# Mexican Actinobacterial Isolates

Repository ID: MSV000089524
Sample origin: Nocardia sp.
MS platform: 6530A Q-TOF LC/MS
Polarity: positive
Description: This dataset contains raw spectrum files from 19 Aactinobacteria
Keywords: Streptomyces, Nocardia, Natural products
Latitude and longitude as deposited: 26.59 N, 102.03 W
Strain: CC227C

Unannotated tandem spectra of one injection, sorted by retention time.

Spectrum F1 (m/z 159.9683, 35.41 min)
m/z: 56.941 70.957 95.046 97.969 100.933 113.964 113.996 115.978
abundance: 12 9 13 100 25 10 2 12

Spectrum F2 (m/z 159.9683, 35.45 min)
m/z: 56.941 74.953 95.079 97.969 100.935 114.956 133.844
abundance: 20 10 2 100 15 1 2

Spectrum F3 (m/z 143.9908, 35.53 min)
m/z: 55.948 84.959 85.023 97.063 97.965 98.959 125.982
abundance: 3 100 2 2 13 14 12

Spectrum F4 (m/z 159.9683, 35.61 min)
m/z: 56.943 83.085 97.969 99.931 99.983 100.932 113.965
abundance: 25 17 100 2 2 11 3

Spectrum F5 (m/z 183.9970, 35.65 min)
m/z: 56.943 84.957 99.965 101.122 101.955
abundance: 35 13 36 5 100

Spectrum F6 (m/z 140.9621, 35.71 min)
m/z: 54.948 57.937 72.936 96.938 97.968 99.933 100.935 108.963
abundance: 25 18 100 3 22 26 7 6

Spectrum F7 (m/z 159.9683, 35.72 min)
m/z: 56.943 58.953 72.934 95.084 97.969
abundance: 30 2 4 15 100

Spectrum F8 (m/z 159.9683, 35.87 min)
m/z: 56.943 60.412 97.969 98.150 98.303 99.306 99.447 100.932 101.350
abundance: 88 9 100 2 3 2 2 37 2

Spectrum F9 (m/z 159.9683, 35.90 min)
m/z: 56.943 97.970 100.927 109.962 141.959
abundance: 34 100 11 8 8

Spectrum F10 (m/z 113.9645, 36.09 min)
m/z: 57.068 71.046 72.936 95.088 95.982
abundance: 14 43 39 100 25

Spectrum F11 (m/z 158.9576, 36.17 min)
m/z: 53.950 56.940 72.937 96.972 97.971 112.958 113.953
abundance: 6 100 57 23 22 20 12

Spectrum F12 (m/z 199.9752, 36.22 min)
m/z: 95.080 97.942 128.952 129.924
abundance: 17 39 100 10

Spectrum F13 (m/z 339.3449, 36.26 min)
m/z: 67.051 70.070 126.092 221.219 260.812 302.945 322.320 322.832
abundance: 100 33 36 8 17 22 26 21

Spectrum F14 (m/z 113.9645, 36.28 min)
m/z: 72.939 73.047 95.941
abundance: 100 38 38

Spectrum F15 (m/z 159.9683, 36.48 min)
m/z: 56.941 81.070 97.039 97.967 98.092 98.879 100.930 141.962
abundance: 11 4 1 100 4 1 24 9

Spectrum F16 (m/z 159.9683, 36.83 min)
m/z: 56.943 72.933 97.970 100.935 101.945 101.979 141.951
abundance: 39 4 100 12 7 2 16

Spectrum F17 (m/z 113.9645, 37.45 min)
m/z: 54.951 72.938 113.962
abundance: 49 97 100

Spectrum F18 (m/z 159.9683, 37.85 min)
m/z: 56.942 57.051 72.938 96.940 97.970 141.954
abundance: 14 3 5 5 100 25

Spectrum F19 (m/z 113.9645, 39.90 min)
m/z: 70.317 72.938 73.104
abundance: 11 100 5
